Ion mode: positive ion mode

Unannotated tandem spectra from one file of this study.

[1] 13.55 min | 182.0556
MZ: [43.029, 45.032, 55.054, 59.043, 68.022, 68.049, 69.056, 70.940, 82.996, 83.083, 87.070, 94.040, 95.061, 98.977, 111.047, 136.034, 139.122, 164.032, 166.990, 167.035]
y: [146, 218, 72, 72, 72, 292, 364, 63, 72, 146, 146, 146, 146, 218, 146, 72, 72, 72, 292, 1000]

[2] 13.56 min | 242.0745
MZ: [54.033, 78.033, 98.971, 102.087, 102.090, 105.039, 134.021, 154.071]
y: [59, 59, 67, 137, 1000, 67, 59, 59]

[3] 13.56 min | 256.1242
MZ: [57.070, 70.068, 83.046, 85.029, 89.058, 95.061, 97.060, 107.031, 120.069, 124.056, 146.088, 159.083, 165.097, 205.972, 227.098]
y: [245, 214, 245, 500, 500, 1000, 245, 214, 214, 500, 214, 214, 245, 214, 214]

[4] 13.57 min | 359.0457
MZ: [70.068, 128.952, 136.060, 156.073, 164.062, 193.066, 209.044, 221.076, 230.042, 255.161, 261.075, 314.207, 342.107]
y: [111, 126, 258, 111, 258, 111, 111, 258, 126, 111, 1000, 111, 384]

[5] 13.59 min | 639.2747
MZ: [96.040, 264.166, 276.157, 276.159, 294.941, 347.985, 361.061, 386.947, 414.001, 448.212, 493.266, 579.153, 594.132, 613.951, 621.268, 625.737, 637.267]
y: [212, 212, 242, 1000, 242, 212, 242, 212, 242, 212, 242, 212, 242, 212, 242, 212, 242]

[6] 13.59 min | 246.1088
MZ: [46.065, 84.045, 93.051, 99.058, 109.058, 123.088, 130.050, 151.910, 200.041]
y: [197, 402, 172, 1000, 197, 172, 402, 172, 172]

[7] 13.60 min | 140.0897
MZ: [54.033, 60.056, 81.045, 96.055, 98.069]
y: [93, 117, 1000, 172, 134]

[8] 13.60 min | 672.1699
MZ: [128.076, 448.240, 483.194, 586.190, 627.171, 656.174, 670.074, 672.170]
y: [27, 27, 27, 27, 63, 31, 27, 1000]

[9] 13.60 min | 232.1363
MZ: [60.053, 60.059, 70.064, 72.080, 81.066, 88.073, 109.101, 114.051, 116.070, 123.113, 132.046, 151.073, 155.087, 158.097, 169.057, 173.086, 175.118]
y: [49, 49, 350, 149, 49, 43, 43, 49, 1000, 43, 43, 49, 49, 149, 49, 49, 149]

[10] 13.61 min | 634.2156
MZ: [85.026, 103.035, 145.048, 148.059, 163.057, 253.065]
y: [112, 82, 112, 1000, 54, 54]

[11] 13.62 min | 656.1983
MZ: [332.094, 348.082, 509.166, 596.186, 656.195]
y: [9, 9, 9, 9, 1000]

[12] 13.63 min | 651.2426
MZ: [85.028, 127.038, 145.046, 148.060, 163.051, 163.061, 289.086, 310.118, 325.114]
y: [131, 52, 52, 1000, 79, 232, 52, 79, 193]

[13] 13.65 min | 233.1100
MZ: [69.035, 82.029, 84.044, 85.026, 86.060, 102.054, 124.075, 130.050, 152.071, 170.074, 170.078, 198.074, 216.083]
y: [352, 47, 1000, 573, 498, 232, 990, 230, 467, 61, 315, 230, 47]

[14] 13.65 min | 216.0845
MZ: [85.033, 115.315, 138.952]
y: [875, 875, 1000]

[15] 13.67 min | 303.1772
MZ: [57.069, 70.065, 84.044, 86.095, 101.023, 112.077, 112.088, 116.070, 130.047, 137.111, 138.094, 147.074, 154.065, 158.094, 173.093, 175.116, 181.093, 201.962, 210.080, 224.096, 229.152, 241.125, 244.096, 269.088, 286.155]
y: [53, 1000, 216, 44, 53, 53, 163, 216, 106, 106, 163, 53, 44, 163, 44, 269, 53, 44, 106, 53, 44, 106, 44, 53, 106]

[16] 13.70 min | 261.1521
MZ: [70.032, 84.077, 88.038, 129.101, 130.083, 149.071, 174.897, 181.095, 243.092]
y: [54, 1000, 126, 188, 126, 54, 54, 62, 54]

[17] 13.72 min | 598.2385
MZ: [87.043, 95.061, 112.088, 148.091, 154.100, 176.057, 190.103, 206.934, 214.053, 238.118, 256.119, 274.117, 335.094, 544.209, 562.215, 580.228]
y: [52, 62, 193, 52, 1000, 52, 255, 62, 52, 875, 62, 62, 52, 52, 193, 318]

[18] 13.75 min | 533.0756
MZ: [238.963, 346.044, 349.985, 362.961, 469.813, 473.991, 511.251, 533.075]
y: [288, 288, 329, 329, 288, 1000, 288, 1000]

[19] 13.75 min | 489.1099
MZ: [184.071, 264.043, 280.091, 360.062, 378.070]
y: [414, 1000, 78, 423, 94]

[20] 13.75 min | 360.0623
MZ: [69.036, 71.086, 81.066, 97.025, 99.077, 101.023, 109.027, 119.030, 121.098, 127.039, 128.950, 136.057, 145.041, 154.050, 163.070, 175.051, 181.048, 184.076, 205.075, 222.082, 233.960, 245.072, 264.043, 314.209]
y: [164, 394, 164, 197, 164, 1000, 394, 394, 164, 394, 394, 197, 197, 164, 394, 197, 197, 394, 164, 606, 164, 394, 394, 164]

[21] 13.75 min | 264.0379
MZ: [43.016, 45.035, 59.048, 67.053, 86.095, 91.052, 95.052, 97.061, 101.063, 102.059, 102.092, 107.086, 109.099, 112.055, 118.917, 131.037, 132.081, 136.055, 137.064, 139.073, 143.029, 167.062, 186.960, 190.076, 192.106, 228.083, 246.064, 246.132, 247.037]
y: [1000, 1000, 1000, 1000, 1000, 1000, 1000, 1000, 1000, 1000, 1000, 1000, 1000, 1000, 1000, 1000, 1000, 1000, 1000, 1000, 1000, 1000, 1000, 1000, 1000, 1000, 1000, 1000, 1000]

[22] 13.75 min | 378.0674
MZ: [86.095, 166.085, 184.071, 186.214, 249.107, 264.025, 264.038]
y: [155, 135, 1000, 135, 155, 155, 632]

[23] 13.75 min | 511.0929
MZ: [86.098, 134.034, 146.978, 200.941, 206.053, 226.949, 249.057, 260.918, 272.002, 286.022, 328.009, 328.039, 340.964, 352.058, 370.841, 396.151, 406.124, 419.775, 441.874, 452.004, 466.105, 511.086]
y: [500, 245, 245, 214, 1000, 1000, 214, 214, 214, 500, 245, 500, 245, 214, 214, 214, 500, 214, 214, 1000, 245, 745]

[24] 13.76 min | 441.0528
MZ: [133.094, 136.062, 148.052, 191.065, 219.093, 230.065, 247.088, 248.079, 424.021]
y: [45, 1000, 45, 180, 135, 180, 759, 180, 90]

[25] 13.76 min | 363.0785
MZ: [112.039, 136.062, 148.060, 176.060, 191.069, 230.072, 247.099, 248.077]
y: [79, 1000, 125, 53, 69, 111, 248, 143]

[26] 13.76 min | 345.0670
MZ: [112.040, 136.060, 148.060, 176.053, 190.064, 190.074, 202.073, 219.099, 229.079, 230.070, 247.094]
y: [105, 1000, 135, 64, 55, 92, 51, 125, 41, 285, 186]

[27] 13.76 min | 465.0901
MZ: [73.052, 112.039, 136.061, 191.071, 219.089, 230.070, 233.058, 247.091, 341.016, 343.018, 344.012, 345.071, 432.087]
y: [75, 153, 381, 75, 75, 228, 66, 1000, 75, 153, 228, 153, 66]

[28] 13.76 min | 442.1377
MZ: [86.098, 104.106, 118.088, 221.018, 246.071, 248.077, 339.040, 383.064]
y: [288, 671, 288, 288, 329, 1000, 288, 1000]

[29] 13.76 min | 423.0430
MZ: [112.036, 136.062, 176.048, 190.066, 202.074, 219.092, 230.064, 247.062, 247.095]
y: [71, 361, 71, 71, 71, 145, 290, 71, 1000]

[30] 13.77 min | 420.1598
MZ: [71.083, 98.037, 104.107, 109.079, 141.057, 149.019, 196.952, 203.050, 254.143, 258.110, 403.074]
y: [197, 172, 1000, 402, 197, 197, 172, 402, 172, 803, 197]

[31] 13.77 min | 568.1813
MZ: [177.026, 205.084, 243.030, 260.945, 288.859, 397.853, 475.063, 550.065]
y: [1000, 429, 490, 429, 429, 429, 490, 490]

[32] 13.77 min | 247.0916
MZ: [136.060]
y: [1000]

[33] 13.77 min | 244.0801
MZ: [68.028, 72.085, 84.077, 88.039, 101.061, 123.072, 138.062, 143.002, 156.058, 184.095, 198.060, 226.102]
y: [428, 428, 1000, 1000, 428, 490, 490, 428, 490, 490, 428, 1000]

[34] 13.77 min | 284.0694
MZ: [60.083, 73.029, 102.100, 124.128, 136.059, 149.055, 152.074, 169.048, 268.010]
y: [428, 490, 428, 428, 1000, 490, 490, 490, 428]

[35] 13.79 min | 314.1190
MZ: [97.045, 97.050, 137.055, 182.078]
y: [55, 259, 55, 1000]

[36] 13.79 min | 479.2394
MZ: [258.146, 266.996, 276.164, 281.041, 307.117, 344.936, 443.170, 479.243]
y: [329, 329, 1000, 329, 329, 288, 288, 1000]

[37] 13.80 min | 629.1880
MZ: [115.855, 271.269, 424.220, 488.837, 606.356, 629.191]
y: [9, 9, 9, 11, 9, 1000]

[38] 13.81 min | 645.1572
MZ: [350.085, 645.150]
y: [63, 1000]

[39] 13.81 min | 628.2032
MZ: [173.064, 215.102, 283.204, 392.044, 410.910, 444.825, 536.311, 556.555, 600.299, 628.203]
y: [68, 68, 68, 81, 68, 68, 68, 68, 68, 1000]

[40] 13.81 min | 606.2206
MZ: [61.049, 85.022, 102.056, 103.036, 120.060, 120.066, 127.034, 186.076, 204.084, 264.088, 265.079, 282.118, 384.143, 426.170]
y: [214, 245, 245, 500, 245, 1000, 245, 214, 245, 245, 245, 745, 214, 245]
